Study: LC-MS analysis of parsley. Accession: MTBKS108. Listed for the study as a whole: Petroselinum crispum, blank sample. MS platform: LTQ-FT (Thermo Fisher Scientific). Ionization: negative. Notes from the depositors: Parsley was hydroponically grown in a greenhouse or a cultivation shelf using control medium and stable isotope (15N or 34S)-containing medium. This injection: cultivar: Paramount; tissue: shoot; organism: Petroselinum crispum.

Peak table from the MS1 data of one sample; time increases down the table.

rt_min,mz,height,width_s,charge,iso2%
56.44,1113.2546,3.2e4,21,-,-
56.44,1114.6567,3.2e4,22,3,-
56.44,515.4954,3.0e4,17,-,-
56.44,1114.6124,2.6e4,23,3,-
56.44,557.2017,2.4e4,33,-,-
56.48,1116.3462,8.2e4,28,1,-
56.48,482.1038,8.2e4,41,-,-
56.48,557.1520,7.6e4,37,-,-
56.48,613.6957,7.5e4,41,-,-
56.48,1115.1224,7.4e4,28,1,-
56.48,1114.2653,7.4e4,24,-,-
56.48,559.4542,6.9e4,41,-,-
56.48,1115.4430,6.5e4,24,1,25
56.48,513.1316,6.0e4,20,-,-
56.48,1115.0319,5.6e4,28,3,-
56.48,1108.0686,5.4e4,37,-,-
56.48,1106.3394,4.9e4,19,-,-
56.48,368.5120,4.8e4,18,-,-
56.48,517.5965,4.6e4,35,-,-
56.48,425.2051,4.5e4,26,-,-
56.48,1115.4906,4.5e4,30,3,-
56.48,448.5417,4.5e4,37,-,-
56.48,1115.5356,4.1e4,35,1,-
56.48,1114.8659,2.7e4,16,-,-
56.48,1114.5972,2.6e4,16,3,-
56.48,1104.8439,2.4e4,12,-,-
56.52,560.3256,1.3e5,39,-,-
56.52,563.8379,1.1e5,39,-,-
56.52,675.7553,1.1e5,39,-,-
56.52,846.0791,1.0e5,35,-,-
56.52,839.1728,9.4e4,37,-,-
56.52,1348.9401,8.8e4,39,-,-
56.52,483.7241,8.5e4,41,-,-
56.52,615.7964,8.5e4,41,-,-
56.52,1381.8387,8.5e4,35,-,-
56.52,671.9690,8.2e4,41,-,-
56.52,1114.6955,7.7e4,26,1,-
56.52,1124.5630,6.6e4,24,-,-
56.52,561.6376,6.6e4,39,-,-
56.52,515.1481,6.4e4,17,-,-
56.52,448.2624,5.4e4,31,-,-
56.52,1115.5117,5.1e4,26,3,-
56.52,480.8155,5.0e4,37,-,-
56.52,611.6091,4.9e4,43,-,-
56.52,516.7292,4.8e4,18,-,-
56.52,449.9440,4.7e4,37,-,-
56.52,1116.3993,4.7e4,28,-,-
56.52,1114.9115,4.4e4,24,2,-
56.52,957.1377,4.1e4,33,-,-
56.52,1118.1845,3.9e4,19,-,-
56.52,520.9689,3.9e4,39,-,-
56.52,557.2726,3.8e4,32,-,-
56.52,1116.4426,3.7e4,28,1,-
56.52,557.0844,3.3e4,31,-,-
56.52,1114.6416,3.2e4,21,3,-
56.52,1114.4603,2.6e4,11,2,-
56.52,562.6625,2.3e4,35,-,-
56.56,1115.1059,9.2e4,30,1,-
56.56,1105.4798,7.4e4,25,-,-
56.56,841.1342,7.1e4,39,-,-
56.56,845.0855,7.1e4,39,-,-
56.56,482.4270,6.3e4,43,-,-
56.56,1115.0758,6.3e4,28,3,-
56.56,519.5895,5.9e4,35,2,-
56.56,1115.0460,5.7e4,26,3,-
56.56,1103.8614,5.0e4,28,-,-
56.56,345.4787,4.9e4,35,-,-
56.56,960.9705,4.9e4,39,-,-
56.56,564.7230,4.1e4,35,-,-
56.56,564.2797,4.0e4,40,-,-
56.56,1114.9558,4.0e4,29,1,-
56.56,1116.0965,3.7e4,9,2,-
56.56,1124.3094,3.7e4,19,-,-
56.56,481.7810,3.5e4,41,-,-
56.56,513.1509,2.6e4,18,-,-
56.56,557.0542,2.2e4,38,-,-
56.60,502.5132,6.1e4,18,-,-
56.60,1116.8424,6.1e4,24,-,-
56.60,516.2349,5.3e4,41,-,-
56.60,1395.2776,4.0e4,21,-,-
56.60,557.1783,3.9e4,38,-,-
56.60,1114.8958,3.9e4,30,-,-
56.60,558.5853,3.2e4,47,-,-
56.60,557.1734,3.2e4,42,-,-
56.60,1114.8532,3.1e4,28,-,-
56.60,1116.5327,2.8e4,26,-,-
56.64,614.1888,6.0e4,11,-,-
56.64,552.7715,4.8e4,11,-,-
56.64,557.1694,3.4e4,42,-,-
56.64,1139.2288,3.1e4,21,-,-
56.64,560.1805,2.5e4,10,-,-
56.67,552.7554,7.5e4,18,-,-
56.67,691.1526,6.0e4,43,-,-
56.67,263.2195,3.8e4,19,-,-
56.71,1207.2810,8.1e4,18,1,-
56.74,558.1109,2.2e4,9,-,-
56.76,793.1999,2.8e4,12,-,-
56.79,1169.1888,7.0e4,18,1,-
56.79,1153.2246,5.2e4,18,1,37
56.79,1137.2530,2.8e4,18,1,-
56.83,657.0557,2.8e4,14,1,-
56.86,629.2623,1.2e5,14,1,-
56.86,1145.2809,4.2e4,22,1,-
56.93,957.3053,2.8e4,25,-,-
56.97,943.2676,1.1e5,15,1,15
57.01,787.2457,3.3e4,15,1,-
57.01,661.2878,3.3e4,18,1,-
57.05,557.1871,8.6e4,16,1,5
57.05,1029.3262,2.6e4,13,1,-
57.12,587.1405,1.1e5,25,1,6
57.16,979.3258,4.2e4,13,1,17
57.20,605.1514,3.5e4,108,-,-
57.20,757.4012,2.3e4,19,1,-
57.23,572.1352,1.2e5,17,2,-
57.23,594.1298,8.3e4,17,-,-
57.33,577.2290,1.1e5,15,1,6
57.37,801.2040,3.8e4,23,1,-
57.41,483.2447,7.2e4,14,1,-
57.41,437.2392,2.6e4,14,1,-
57.49,649.1405,8.6e4,277,1,-
57.53,855.2354,6.8e4,17,1,12
57.61,613.2499,5.7e4,14,1,4
57.61,589.3227,4.9e4,17,1,-
57.69,833.2518,3.7e4,16,1,11
57.76,473.1353,2.1e4,11,-,-
57.84,1064.3624,2.2e4,29,1,18
57.84,1087.3102,2.2e4,18,1,19
57.87,349.0928,7.8e4,23,1,-
57.91,1121.2792,2.5e4,18,1,23
57.95,1029.2679,1.1e5,29,1,20
58.03,659.2358,4.2e4,22,-,-
58.03,925.4811,2.9e4,16,1,-
58.10,1205.3375,2.8e4,15,1,28
58.17,1133.4267,2.4e4,18,1,30
58.20,933.3192,5.9e4,13,1,16
58.28,1219.4269,3.0e4,16,1,30
58.32,735.2147,3.9e4,26,1,9
58.36,513.1402,1.1e5,34,1,-
58.36,903.3091,3.2e4,18,1,15
58.36,589.3229,2.3e4,16,1,-
58.40,857.2513,6.7e4,16,1,12
58.54,669.3852,4.6e4,16,1,-
58.54,523.2186,2.7e4,16,1,-
58.62,577.2867,3.0e4,16,1,-
58.74,659.2716,1.0e5,17,1,6
58.74,676.2702,2.8e4,19,1,-
58.82,979.3248,1.1e5,14,1,15
58.82,933.3188,6.7e4,14,1,20
58.82,779.1822,3.4e4,17,1,10
58.86,755.3709,5.1e4,12,1,9
58.86,333.1917,4.4e4,14,1,-
58.86,379.1973,4.2e4,17,1,-
58.86,327.2177,3.3e4,19,1,-
58.94,689.2081,5.8e4,16,1,-
58.98,735.2137,3.0e4,18,1,7
59.02,599.2708,3.2e4,22,1,-
59.12,641.2617,3.1e4,22,1,-
59.19,763.2086,4.8e4,16,1,11
59.19,1201.4166,4.5e4,16,1,24
59.19,699.2496,2.8e4,35,1,13
59.28,1017.4406,4.1e4,14,1,17
59.28,1173.3104,2.5e4,42,1,27
59.32,327.2177,1.0e5,17,1,-
59.47,981.3047,8.0e4,17,1,16
59.64,765.2240,4.0e4,22,1,8
59.80,1029.2683,5.3e4,93,1,21
59.89,925.4804,3.3e4,17,1,15
60.17,759.3083,2.3e4,17,1,-
60.25,706.2729,8.0e4,19,1,9
60.25,679.2537,4.3e4,19,1,27
60.25,659.2719,4.2e4,31,1,9
60.25,1201.4180,3.5e4,19,1,26
60.25,777.2987,3.4e4,19,1,7
60.45,1047.4836,2.5e4,15,1,17
60.49,627.2458,3.3e4,22,1,-
60.57,807.4017,1.1e5,15,1,9
60.57,405.2129,9.7e4,15,1,-
60.57,359.2074,6.9e4,17,1,-
60.57,403.1973,3.0e4,15,-,-
60.99,1035.3352,5.8e4,15,1,16
61.12,933.3393,3.6e4,20,1,15
61.41,809.3814,3.0e4,15,1,11
61.41,399.1493,2.9e4,22,1,-
61.46,523.2185,2.5e4,17,1,-
61.54,793.4374,4.3e4,15,1,16
61.54,839.4430,2.8e4,15,1,12
61.54,579.2446,2.2e4,17,1,-
61.74,557.2599,6.4e4,15,1,4
61.95,579.2444,3.0e4,17,1,7
62.15,513.1400,4.1e4,32,1,3
62.58,855.3865,2.6e4,15,1,13
62.66,643.2599,8.3e4,15,1,5
63.13,1034.4914,3.3e4,26,1,17
63.39,485.1498,4.0e4,26,1,-
63.82,703.1657,2.4e4,28,1,9
63.86,363.1810,9.8e4,20,1,2
64.03,1004.4803,4.1e4,33,1,15
64.55,559.2756,3.2e4,18,1,-
64.59,857.4019,2.2e4,15,1,11
64.76,703.1656,2.4e4,49,1,11
65.02,557.1298,1.1e5,10,-,-
65.06,647.3280,1.1e5,18,1,6
65.19,809.2297,2.6e4,18,1,7
65.31,679.1506,2.3e4,18,1,-
65.31,559.2758,2.2e4,18,1,-
65.35,775.2446,3.1e4,20,1,9
65.40,657.2556,2.1e4,23,1,-
66.04,311.0394,3.4e4,31,1,-
66.17,859.2808,7.1e4,18,1,14
66.30,693.3326,6.5e4,18,1,8
66.47,703.1658,2.5e4,18,1,10
67.12,883.4171,4.1e4,16,1,11
69.51,613.3225,2.7e4,56,1,7
69.69,557.1297,5.1e4,11,1,4
70.05,923.3126,3.0e4,31,1,-
70.57,648.3118,2.2e4,16,1,-
71.23,923.3124,6.8e4,21,1,17
71.61,711.3363,4.5e4,20,1,29
71.61,738.3552,4.2e4,18,1,9
72.69,521.2526,9.6e4,21,1,30
72.73,249.1862,2.3e4,16,1,-
72.76,548.2714,1.3e5,21,1,3
72.76,251.0710,8.8e4,9,-,-
72.76,531.2705,2.7e4,14,1,5
72.87,252.0747,8.0e4,9,-,-
72.87,557.1301,3.8e4,9,1,-
72.95,251.0680,3.4e4,9,-,-
72.95,531.2713,2.3e4,14,1,-
72.99,675.3596,3.2e4,18,1,-
73.03,507.2963,2.7e4,23,1,-
73.07,750.2114,2.3e4,32,-,-
73.10,517.7199,2.7e4,32,-,-
73.10,614.7453,2.5e4,32,-,-
73.10,562.9561,2.2e4,34,-,-
73.10,964.8373,2.2e4,39,-,-
73.14,1060.2192,7.5e4,18,1,28
73.14,854.1455,3.2e4,21,1,20
73.14,843.1052,2.9e4,32,-,-
73.14,612.6505,2.3e4,34,-,-
73.61,251.0713,7.8e4,10,-,-
73.74,251.0713,5.2e4,15,-,-
73.78,474.2623,4.7e4,18,1,-
74.51,697.2277,5.3e4,18,1,8
75.07,905.3022,3.1e4,35,1,15
75.11,639.2455,5.1e4,14,1,7
75.11,309.2069,3.5e4,17,1,-
75.47,641.3541,2.7e4,57,1,7
75.86,677.3750,7.7e4,18,1,7
76.25,529.3017,2.7e4,39,1,-
76.29,713.2591,1.0e5,18,1,8
76.81,562.3145,8.1e4,23,1,4
76.94,568.2761,2.4e4,31,1,-
77.37,723.3796,1.1e5,18,1,6
77.80,647.3276,3.9e4,21,1,6
78.41,1483.0766,2.8e4,25,-,-
78.45,1483.4105,3.5e4,25,-,-
78.45,1483.7450,3.4e4,25,1,-
78.53,953.5628,8.4e4,15,1,13
78.74,311.2228,2.4e4,23,1,-
79.00,716.3702,3.7e4,18,1,8
79.00,689.3517,3.5e4,20,1,30
79.91,953.5634,1.2e5,16,1,13
80.50,549.2837,2.6e4,21,1,28
80.50,576.3025,2.2e4,18,1,5
80.54,513.3069,3.3e4,21,1,3
80.85,653.3749,3.4e4,21,1,5
81.71,559.3119,1.3e5,21,1,3
82.44,449.2544,2.7e4,24,1,-
82.44,885.4762,2.4e4,22,1,18
82.48,901.4499,2.3e4,24,1,19
82.68,950.5760,6.4e4,21,1,17
82.84,380.9765,3.6e4,36,1,-
82.88,1083.6642,3.7e4,20,1,22
82.88,504.3098,2.9e4,27,1,5
82.88,444.9726,2.3e4,41,1,-
82.92,593.2730,2.8e4,32,1,-
83.09,535.3122,2.7e4,22,1,-
83.29,293.2120,3.7e4,24,1,-
83.84,293.2120,2.4e4,21,-,-
84.06,520.2680,6.4e4,26,1,3
84.06,695.4006,2.8e4,18,1,9
84.14,1148.6893,4.0e4,18,1,23
84.27,905.5635,1.3e5,18,1,10
84.44,971.6114,5.8e4,22,1,14
84.69,504.3097,5.9e4,35,1,3
85.28,875.4642,3.0e4,24,1,11
85.46,841.4951,6.1e4,24,1,12
86.04,875.4642,2.8e4,27,1,15
86.17,485.2754,7.1e4,21,1,3
86.75,478.2937,6.3e4,31,1,3
87.63,295.2277,5.0e4,34,1,-
88.65,685.3794,1.2e5,24,1,7
88.92,557.2754,2.3e4,16,1,4
89.23,823.3540,4.4e4,21,1,12
89.23,869.3596,3.6e4,21,1,16
89.32,705.3483,2.3e4,21,1,8
89.76,537.3278,6.8e4,21,1,4
89.90,504.3095,3.4e4,29,1,4
90.07,394.2068,5.2e4,47,1,-
90.46,753.4056,1.1e5,19,1,9
91.18,869.4903,4.9e4,59,1,14
91.18,668.4140,2.2e4,27,1,7
91.36,915.4953,8.6e4,56,1,14
91.36,685.3797,6.5e4,24,1,6
91.53,430.9733,7.3e4,51,1,-
91.53,494.9692,5.9e4,48,1,-
91.80,711.3958,5.0e4,24,1,6
92.47,927.4959,2.4e4,46,1,15
93.39,1035.6639,4.3e4,49,1,17
93.39,480.3096,2.2e4,65,-,-
93.90,503.2783,3.6e4,23,1,34
94.03,566.3465,3.5e4,67,1,-
94.08,751.3758,2.4e4,18,1,9
94.46,743.4222,2.8e4,34,1,9
94.59,715.3828,6.9e4,37,1,27
95.31,579.2645,5.0e4,51,-,-
95.71,663.4257,1.1e5,27,1,8
96.11,725.4112,3.9e4,27,1,9
96.15,823.4850,2.3e4,27,1,14
96.20,679.4058,6.1e4,32,1,7
96.38,527.3225,9.7e4,21,1,3
96.55,845.4848,2.8e4,19,1,16
96.69,737.4111,3.2e4,19,1,12
96.78,799.5005,3.9e4,21,1,11
97.13,845.4842,7.1e4,19,1,15
97.27,921.5371,2.9e4,24,1,20
97.58,823.4847,6.2e4,48,1,11
97.71,845.4839,6.5e4,19,1,13
98.51,727.4267,6.2e4,35,1,11
98.69,821.4698,3.2e4,21,1,8
98.74,681.4216,3.5e4,32,1,8
98.87,955.4971,3.6e4,21,1,28
98.96,801.5165,3.5e4,25,1,12
98.96,505.2939,3.2e4,20,1,27
99.25,575.3227,3.1e4,18,1,6
99.25,661.4109,2.7e4,47,1,9
99.34,1088.7973,3.2e4,11,1,28
99.34,804.5065,2.6e4,11,1,8
99.51,955.4971,3.0e4,23,1,27
99.68,541.3384,2.2e4,20,1,-
99.76,587.3225,6.3e4,20,1,5
100.07,997.5740,9.4e4,36,1,-
100.12,599.4107,3.8e4,20,1,6
100.12,955.4972,3.0e4,18,1,-
100.20,701.4635,2.8e4,15,1,15
100.20,1088.7975,2.8e4,20,1,30
100.28,804.5062,4.0e4,22,1,-
100.32,707.4376,9.7e4,20,1,7
100.32,869.5059,4.4e4,10,1,-
100.36,821.4694,1.2e5,12,1,9
100.40,743.4143,3.6e4,17,1,25
100.40,799.5007,3.2e4,22,1,12
100.49,271.2278,5.3e4,7,-,-
100.61,679.5005,5.9e4,17,1,7
100.61,765.4432,4.1e4,17,1,10
100.65,480.9703,1.2e5,34,1,-
100.73,529.3384,6.3e4,12,1,-
100.73,519.3097,4.0e4,12,1,26
100.77,729.4433,3.8e4,12,1,9
100.81,823.4855,3.2e4,17,1,-
100.81,821.4697,2.9e4,12,1,-
100.85,473.3273,2.1e4,10,1,-
100.97,412.3068,7.0e4,12,1,-
100.97,995.5595,4.1e4,19,1,21
101.17,821.4691,5.5e4,12,1,-
101.22,891.4521,2.7e4,15,1,10
101.22,454.2743,2.3e4,37,1,-
101.22,761.4850,2.1e4,12,1,-
101.26,797.4620,4.7e4,12,1,27
101.38,823.4851,4.6e4,17,1,9
101.59,729.4429,2.6e4,12,1,-
101.63,537.3070,3.7e4,12,1,-
101.71,871.5211,8.8e4,12,1,13
101.75,1115.6024,1.3e5,20,1,21
101.92,797.4618,7.0e4,15,1,19
101.96,759.4694,3.4e4,12,1,-
101.96,761.5790,2.2e4,12,1,-
102.00,805.4746,1.1e5,19,1,-
102.00,795.4461,2.6e4,19,1,-
102.04,315.2541,2.7e4,71,1,-
102.04,801.5163,2.2e4,14,1,10
102.35,454.2743,2.1e4,38,-,-
102.47,1013.5146,2.4e4,12,1,23
102.51,805.4747,9.7e4,12,1,7
102.51,755.4590,2.7e4,24,1,14
102.59,997.5756,6.6e4,17,1,-
102.59,804.5064,3.2e4,154,1,12
102.59,407.2655,2.7e4,194,1,-
102.59,1088.7976,2.2e4,107,1,35
102.71,299.2592,4.0e4,46,1,-
102.71,707.5322,3.2e4,41,1,-
102.75,657.3754,4.5e4,17,1,8
102.79,561.2510,2.3e4,17,1,-
102.83,445.2393,2.4e4,119,1,8
102.87,535.3641,7.5e4,12,1,-
102.91,901.5119,6.1e4,22,1,20
103.16,495.3096,4.0e4,12,1,28
103.20,505.3384,6.2e4,12,1,3
103.24,727.4787,1.2e5,20,1,9
103.24,809.5066,3.8e4,15,1,9
